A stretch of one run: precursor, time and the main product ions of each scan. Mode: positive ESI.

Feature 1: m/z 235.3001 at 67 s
Big peaks [> 50 %]: 159.0746, 175.0511, 176.0457, 185.0474, 189.0550, 191.0952, 203.0404. Mid-size peaks [10–50 %]: 131.0665, 139.0279, 144.0773, 147.1228, 157.0461, 207.0728, 217.0775.

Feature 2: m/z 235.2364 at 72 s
Big peaks [> 50 %]: 159.0639, 189.0550, 191.0617, 203.0571. Mid-size peaks [10–50 %]: 131.0518, 139.0136, 147.0570, 157.0348, 175.0277, 176.0479, 185.0231, 193.0641, 207.0748, 217.0488.

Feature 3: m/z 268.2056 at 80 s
Big peaks [> 50 %]: 248.0198, 249.0473, 251.0301. Mid-size peaks [10–50 %]: 136.0114, 181.9275, 207.0184, 209.0723, 222.9671, 225.0885, 232.9838, 237.8913, 239.0329, 250.0329, 257.0613.

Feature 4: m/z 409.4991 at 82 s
Big peaks [> 50 %]: 283.1316, 391.1249. Mid-size peaks [10–50 %]: 162.0249, 189.9650, 191.0800, 289.0422, 302.0562, 373.0921, 374.1201, 392.1192. Small peaks [≤ 10 %]: 217.1564, 284.0833, 288.7793, 302.9915.

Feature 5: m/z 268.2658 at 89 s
Big peaks [> 50 %]: 249.0332. Mid-size peaks [10–50 %]: 136.0442, 140.9183, 147.0375, 195.9679, 221.0907, 223.0554, 224.9641, 230.9309, 232.9004, 248.0481, 250.0421, 251.0858, 257.0818.

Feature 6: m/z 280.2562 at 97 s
Big peaks [> 50 %]: 180.0112. Mid-size peaks [10–50 %]: 121.0855, 137.1190, 153.0080, 175.0927, 189.0852, 218.9410, 243.1091, 249.0005, 260.0608, 261.0169, 262.0375, 263.0023, 264.0173.

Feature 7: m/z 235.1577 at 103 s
Big peaks [> 50 %]: 159.0530, 189.0509, 191.0678. Mid-size peaks [10–50 %]: 131.0285, 139.0129, 147.0438, 157.0114, 175.0929, 176.0517, 185.0387, 193.0832, 203.0220, 207.0295, 217.0584.

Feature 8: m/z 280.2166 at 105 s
Big peaks [> 50 %]: 180.0187. Mid-size peaks [10–50 %]: 109.0845, 120.0510, 137.0884, 152.9802, 167.0510, 205.0504, 229.9454, 243.1789, 245.1515, 261.0617, 262.1267, 262.9276, 263.1423.

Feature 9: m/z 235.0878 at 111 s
Big peaks [> 50 %]: 159.0454, 175.0436, 189.0513, 191.0658, 203.0548. Mid-size peaks [10–50 %]: 131.0349, 138.9924, 147.0545, 157.0651, 176.0349, 184.9810, 193.0001, 206.9992, 217.0158.

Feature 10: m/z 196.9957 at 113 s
Big peaks [> 50 %]: 179.0615. Mid-size peaks [10–50 %]: 137.0822, 167.9909, 168.9689, 172.9594, 176.9935, 178.2005, 180.1591, 180.9290, 193.9279. Small peaks [≤ 10 %]: 106.9903, 126.0218, 152.9464, 163.0332.

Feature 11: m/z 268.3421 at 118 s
Big peaks [> 50 %]: 225.0056, 248.0061, 249.1091, 250.9999. Mid-size peaks [10–50 %]: 136.0444, 139.0456, 140.9314, 165.0220, 207.0399, 209.0788, 221.0581, 233.0008, 250.0448, 257.1482.

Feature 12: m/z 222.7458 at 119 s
Big peaks [> 50 %]: 181.0171, 203.0818. Mid-size peaks [10–50 %]: 123.0775, 146.8908, 163.0188, 165.1282, 175.0088, 178.0207, 178.9922, 183.0163, 192.9951, 194.0168, 204.0511, 204.9949.

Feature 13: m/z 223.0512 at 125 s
Big peaks [> 50 %]: 181.0415, 203.0985. Mid-size peaks [10–50 %]: 121.0939, 123.0646, 137.0317, 147.0538, 160.9761, 162.9235, 164.9985, 178.0411, 179.0075, 183.0341, 193.9732, 204.9388.

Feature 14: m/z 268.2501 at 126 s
Big peaks [> 50 %]: 207.0042, 209.0749, 225.0535, 234.0548, 249.0269, 250.0308. Mid-size peaks [10–50 %]: 109.0699, 140.9954, 163.0484, 205.9780, 237.9920, 247.9884, 248.2503, 250.8597.

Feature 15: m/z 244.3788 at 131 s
Big peaks [> 50 %]: 223.9979, 224.9559, 225.9794. Mid-size peaks [10–50 %]: 120.0485, 144.9593, 169.8657, 199.0038, 211.9736, 214.0763, 214.9838, 217.0766, 227.0149, 228.9890. Small peaks [≤ 10 %]: 179.0515.

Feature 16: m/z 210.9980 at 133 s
Big peaks [> 50 %]: 167.0623, 191.1033. Mid-size peaks [10–50 %]: 109.1440, 121.0478, 123.0218, 149.0969, 162.9699, 165.0491, 182.0523, 183.0258, 208.9283. Small peaks [≤ 10 %]: 191.9523, 193.8337.

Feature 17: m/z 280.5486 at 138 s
Big peaks [> 50 %]: 179.9842. Mid-size peaks [10–50 %]: 121.0892, 137.0226, 182.0115, 204.9380, 219.9812, 234.1035, 235.0013, 236.0011, 243.0891, 261.0155, 262.1879, 263.1088, 278.9584.

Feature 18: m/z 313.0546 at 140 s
Big peaks [> 50 %]: 109.0785, 237.1503, 293.0131. Mid-size peaks [10–50 %]: 121.0620, 137.1045, 172.2202, 209.9472, 219.1199, 239.1263, 255.0581, 257.1588, 295.1985, 295.9872, 310.8956.

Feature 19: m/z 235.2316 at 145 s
Big peaks [> 50 %]: 159.0687, 175.0501, 189.0472. Mid-size peaks [10–50 %]: 131.0704, 139.0155, 147.0688, 157.0591, 176.0790, 185.0164, 191.0818, 193.0461, 203.0242, 207.0584, 217.0836.

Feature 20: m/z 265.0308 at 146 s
Big peaks [> 50 %]: 114.0601, 206.0477. Mid-size peaks [10–50 %]: 113.0702, 131.0706, 205.1179, 223.0409, 234.9195, 245.0814, 247.0439. Small peaks [≤ 10 %]: 202.9845, 220.9631, 229.0386, 235.9516, 246.2287.

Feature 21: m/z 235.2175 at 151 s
Big peaks [> 50 %]: 159.0726, 175.0224, 189.0331, 191.0721, 203.0121. Mid-size peaks [10–50 %]: 131.0811, 138.9870, 147.1120, 157.0667, 175.9482, 185.0139, 205.1001, 207.0782, 217.0170.

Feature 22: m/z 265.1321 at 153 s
Big peaks [> 50 %]: 114.0547, 131.0770, 205.0741, 206.0285. Mid-size peaks [10–50 %]: 113.0625, 203.0334, 223.0638, 234.9025, 245.1545, 247.0485. Small peaks [≤ 10 %]: 109.0416, 206.9256, 229.0380, 246.0500.

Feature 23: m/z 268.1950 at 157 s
Big peaks [> 50 %]: 207.1118, 209.0099, 225.0732, 248.9695, 250.9848. Mid-size peaks [10–50 %]: 114.0787, 189.0396, 206.0453, 206.8551, 222.0334, 224.0787, 247.9823, 250.1185, 251.1758.

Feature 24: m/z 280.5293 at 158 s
Big peaks [> 50 %]: 179.9739. Mid-size peaks [10–50 %]: 123.1056, 151.1169, 153.0073, 182.0047, 205.0911, 219.0038, 220.0083, 243.1382, 249.0386, 252.0945, 261.1436, 262.0865, 263.1292.

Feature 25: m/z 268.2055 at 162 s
Big peaks [> 50 %]: 209.0326, 249.0013. Mid-size peaks [10–50 %]: 152.0929, 204.9633, 206.0295, 207.0344, 223.9865, 225.0824, 232.9888, 240.1321, 247.9387, 249.8957, 251.0376, 264.8349.

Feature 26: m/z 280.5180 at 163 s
Big peaks [> 50 %]: 179.9635. Mid-size peaks [10–50 %]: 149.0209, 153.0125, 181.9859, 205.0326, 218.9947, 219.9885, 260.8105, 263.1434. Small peaks [≤ 10 %]: 123.0690, 136.9800, 150.0055, 165.9375, 206.0201.

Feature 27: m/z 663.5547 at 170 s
Big peaks [> 50 %]: 551.2319, 607.2709. Mid-size peaks [10–50 %]: 495.2297, 496.1816, 552.2163, 608.2720. Small peaks [≤ 10 %]: 336.1443, 496.4449, 497.2324, 549.2257, 553.2404, 607.5724, 609.2700, 626.0272.

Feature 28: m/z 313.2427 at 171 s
Big peaks [> 50 %]: 109.0672, 123.1066, 137.0698, 237.1180, 252.9675, 255.1151, 294.0269, 295.2202. Mid-size peaks [10–50 %]: 149.0237, 239.1245, 251.0780, 285.1373, 294.9349, 296.0107.

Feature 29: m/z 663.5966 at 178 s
Big peaks [> 50 %]: 551.2567, 607.2612. Mid-size peaks [10–50 %]: 495.2499, 552.2828, 608.2739. Small peaks [≤ 10 %]: 336.0984, 337.1225, 496.2487, 497.2287, 549.2291, 551.7720, 553.2906, 604.0620, 608.0236.

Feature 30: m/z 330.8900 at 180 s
Big peaks [> 50 %]: 313.1458. Mid-size peaks [10–50 %]: 219.1553, 237.1650, 295.0818, 311.1490, 311.9922. Small peaks [≤ 10 %]: 187.1250, 189.1337, 191.0450, 235.0640, 255.0755, 299.9926, 313.3873, 314.0476.

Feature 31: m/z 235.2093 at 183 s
Big peaks [> 50 %]: 159.0427, 175.0673, 189.0435, 191.0593, 203.0218. Mid-size peaks [10–50 %]: 131.0634, 139.0408, 147.0911, 157.0299, 161.0599, 176.0512, 185.0184, 207.0449, 217.0671.

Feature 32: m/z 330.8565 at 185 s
Big peaks [> 50 %]: 313.1156. Mid-size peaks [10–50 %]: 169.0222, 237.1687, 295.1285, 311.1564, 312.0231. Small peaks [≤ 10 %]: 187.1007, 189.0522, 191.0615, 219.1260, 255.1410, 292.9081, 293.2113, 314.0556.

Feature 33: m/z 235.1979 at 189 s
Big peaks [> 50 %]: 147.0410, 157.0466, 159.0677, 175.0473, 189.0633, 191.0908, 203.0303. Mid-size peaks [10–50 %]: 131.0095, 139.0170, 176.0450, 185.0416, 193.0493, 207.0474, 217.0037.

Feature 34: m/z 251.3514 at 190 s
Big peaks [> 50 %]: 232.0901, 233.0307. Mid-size peaks [10–50 %]: 138.9754, 140.9335, 191.0192, 205.0027, 209.0196, 233.9227. Small peaks [≤ 10 %]: 110.9982, 175.0224, 177.0059, 207.9695, 215.0025, 219.0576.

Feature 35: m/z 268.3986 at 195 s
Big peaks [> 50 %]: 233.1151, 248.9658, 251.1195. Mid-size peaks [10–50 %]: 109.0439, 135.9709, 163.0536, 169.0387, 180.9593, 191.0919, 208.9610, 227.0772, 231.1243, 248.0890, 249.9194.

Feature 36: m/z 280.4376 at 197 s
Big peaks [> 50 %]: 179.9809, 261.8778. Mid-size peaks [10–50 %]: 117.9537, 147.0176, 153.0447, 159.0581, 159.9390, 177.9028, 223.0196, 243.0480, 248.9046, 252.0299, 260.9244, 262.9472.

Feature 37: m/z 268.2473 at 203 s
Big peaks [> 50 %]: 208.9724, 249.0116, 249.9759. Mid-size peaks [10–50 %]: 135.9972, 138.9890, 149.0451, 206.9360, 221.0372, 224.9459, 231.1732, 233.1012, 248.0662, 249.2015, 250.9449.

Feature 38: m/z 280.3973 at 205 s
Big peaks [> 50 %]: 179.9917. Mid-size peaks [10–50 %]: 121.0977, 133.0455, 159.9566, 205.1178, 218.9802, 234.0435, 235.1072, 248.0477, 260.9946, 262.0793, 263.0940. Small peaks [≤ 10 %]: 181.8816, 249.0608.

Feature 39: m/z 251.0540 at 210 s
Big peaks [> 50 %]: 214.9893, 233.0155. Mid-size peaks [10–50 %]: 139.0148, 161.0318, 173.0154, 209.0829, 232.0348. Small peaks [≤ 10 %]: 187.0081, 189.0486, 203.0679, 205.0153, 216.0346, 219.0343, 231.0174.

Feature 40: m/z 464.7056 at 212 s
Big peaks [> 50 %]: 447.1593. Mid-size peaks [10–50 %]: 429.1497, 448.1630. Small peaks [≤ 10 %]: 332.0483, 348.1024, 404.0155, 417.1631, 427.1859, 430.0838, 433.0366, 435.1542, 445.1399, 446.0238, 446.2683.

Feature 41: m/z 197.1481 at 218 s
Big peaks [> 50 %]: 153.0017. Mid-size peaks [10–50 %]: 126.9830, 134.9907, 177.0344, 177.9847, 178.9987. Small peaks [≤ 10 %]: 123.9595, 125.0622, 148.9798, 152.1454, 159.0219, 166.9849, 173.1785, 181.0528.

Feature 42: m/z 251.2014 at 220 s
Big peaks [> 50 %]: 232.0508, 233.0072. Mid-size peaks [10–50 %]: 139.0168, 140.9638, 149.0395, 157.0031, 173.0066, 205.0145, 207.0521, 209.0436, 214.9892, 219.0370, 221.0444, 231.0271.

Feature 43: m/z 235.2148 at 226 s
Big peaks [> 50 %]: 159.0672, 175.0720, 189.0615, 191.0608, 203.0457. Mid-size peaks [10–50 %]: 131.0329, 138.9939, 147.0843, 157.0698, 161.0879, 176.0556, 185.0354, 193.0667, 207.1157.

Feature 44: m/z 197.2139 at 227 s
Big peaks [> 50 %]: 176.9782. Mid-size peaks [10–50 %]: 178.0023. Small peaks [≤ 10 %]: 112.0538, 133.0408, 135.0199, 137.1488, 148.9709, 152.9842, 154.8032, 167.8655, 173.0238, 179.0814.

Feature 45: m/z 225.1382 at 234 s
Big peaks [> 50 %]: 206.9496. Mid-size peaks [10–50 %]: 178.9861, 181.0805, 205.1257. Small peaks [≤ 10 %]: 120.8654, 147.9593, 164.9196, 174.9776, 180.0258, 182.0145, 187.0844, 191.9592, 200.8581, 206.0634.

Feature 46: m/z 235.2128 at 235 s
Big peaks [> 50 %]: 159.0611, 175.0567, 189.0385, 191.0492, 203.0106. Mid-size peaks [10–50 %]: 139.0045, 144.0362, 147.0533, 157.0974, 161.0392, 176.0742, 184.9787, 207.1011, 217.0639.

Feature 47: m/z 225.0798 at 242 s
Big peaks [> 50 %]: 181.0378, 204.9564. Mid-size peaks [10–50 %]: 147.0227, 162.9900, 164.0118, 179.0477, 182.0397, 195.0540, 200.8499, 205.1949, 206.0060, 206.9476. Small peaks [≤ 10 %]: 172.8833, 191.9593.

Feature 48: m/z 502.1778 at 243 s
Big peaks [> 50 %]: 473.1017, 483.1437, 484.0449. Mid-size peaks [10–50 %]: 339.1016, 439.0880, 442.9667, 455.0557, 457.0135, 458.9229, 465.0462, 466.9622, 473.8127, 474.2631, 485.0379.

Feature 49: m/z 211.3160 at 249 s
Big peaks [> 50 %]: 167.0154, 181.0455, 183.0963, 191.0060, 191.9832. Mid-size peaks [10–50 %]: 107.1005, 109.1461, 163.0216, 175.0844, 176.9631, 178.9902, 182.0209, 192.9911, 194.1275.

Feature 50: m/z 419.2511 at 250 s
Big peaks [> 50 %]: 401.0890. Mid-size peaks [10–50 %]: 274.0355, 292.0494, 391.0844, 402.0852. Small peaks [≤ 10 %]: 164.9916, 275.0590, 293.0296, 332.2117, 373.8958, 384.1064, 392.1155, 400.1107, 415.3752.

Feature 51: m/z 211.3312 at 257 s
Big peaks [> 50 %]: 167.0422, 190.9862. Mid-size peaks [10–50 %]: 107.1461, 123.0159, 124.0653, 148.9822, 150.9510, 162.9793, 183.1719, 192.0084, 192.9530. Small peaks [≤ 10 %]: 125.0333, 155.0841, 181.2330.

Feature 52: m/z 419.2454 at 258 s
Big peaks [> 50 %]: 401.0985. Mid-size peaks [10–50 %]: 274.0314, 292.0471, 402.0905. Small peaks [≤ 10 %]: 165.0108, 246.0881, 256.0797, 275.0177, 293.0638, 373.1341, 385.0892, 391.1627, 392.1536, 400.0428.

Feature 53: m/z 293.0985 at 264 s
Big peaks [> 50 %]: 196.9681. Mid-size peaks [10–50 %]: 224.9256, 246.9782, 247.9882, 249.0085, 274.9620, 276.0396. Small peaks [≤ 10 %]: 197.9375, 219.0706, 222.9479, 246.0244, 257.0083, 260.9405, 273.8966.

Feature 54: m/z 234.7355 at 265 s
Big peaks [> 50 %]: 159.0143, 175.0472, 189.0825, 191.0402, 202.9577, 217.0209. Mid-size peaks [10–50 %]: 131.0498, 144.0190, 147.0919, 157.0925, 161.0424, 176.0846, 185.0370, 193.0870.

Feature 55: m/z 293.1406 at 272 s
Big peaks [> 50 %]: 248.9927. Mid-size peaks [10–50 %]: 196.9691, 233.9931, 234.9797, 246.9982, 265.0002, 275.0196. Small peaks [≤ 10 %]: 221.0572, 244.9580, 249.9788, 262.9799, 273.0394, 274.0335, 276.1200.

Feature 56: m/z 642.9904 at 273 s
Big peaks [> 50 %]: 196.0432, 333.0467, 605.9298, 623.0436, 623.9022, 624.1199, 625.9505. Mid-size peaks [10–50 %]: 428.1648, 528.2386, 605.0629, 606.8799, 607.9726, 624.8596, 626.2249.

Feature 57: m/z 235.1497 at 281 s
Big peaks [> 50 %]: 159.0807, 175.0569, 189.0496, 191.0831. Mid-size peaks [10–50 %]: 131.0865, 138.9692, 147.0678, 157.0612, 176.0910, 185.0202, 203.0196, 207.0702, 214.9782, 217.0152.

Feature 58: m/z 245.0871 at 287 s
Big peaks [> 50 %]: 120.0561, 217.0427. Mid-size peaks [10–50 %]: 149.0101, 168.9998, 198.0064, 198.9312, 215.1033, 216.0251, 224.9649, 225.1113, 225.9110, 227.0489, 227.9453, 229.0607.

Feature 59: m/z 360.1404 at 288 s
Big peaks [> 50 %]: 125.9927. Mid-size peaks [10–50 %]: 139.9890, 178.9654, 206.8844, 236.9461, 299.9747, 327.9011, 328.8994, 340.0540, 341.1671, 341.9501, 342.2293, 343.1092. Small peaks [≤ 10 %]: 341.3770.

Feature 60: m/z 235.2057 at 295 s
Big peaks [> 50 %]: 159.0974, 175.0370, 189.0507, 191.0616. Mid-size peaks [10–50 %]: 119.0553, 131.0212, 138.9849, 147.0788, 157.0506, 176.0454, 185.0499, 192.9676, 203.0096, 217.0436.

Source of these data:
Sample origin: Fungi
Mass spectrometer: amaZon X
Preparation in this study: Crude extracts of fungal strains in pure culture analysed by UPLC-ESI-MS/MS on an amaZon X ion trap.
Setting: root endosphere isolate
Material: crude extract of pure fungal culture
Method: UPLC-ESI-MS/MS, amaZon X
Project: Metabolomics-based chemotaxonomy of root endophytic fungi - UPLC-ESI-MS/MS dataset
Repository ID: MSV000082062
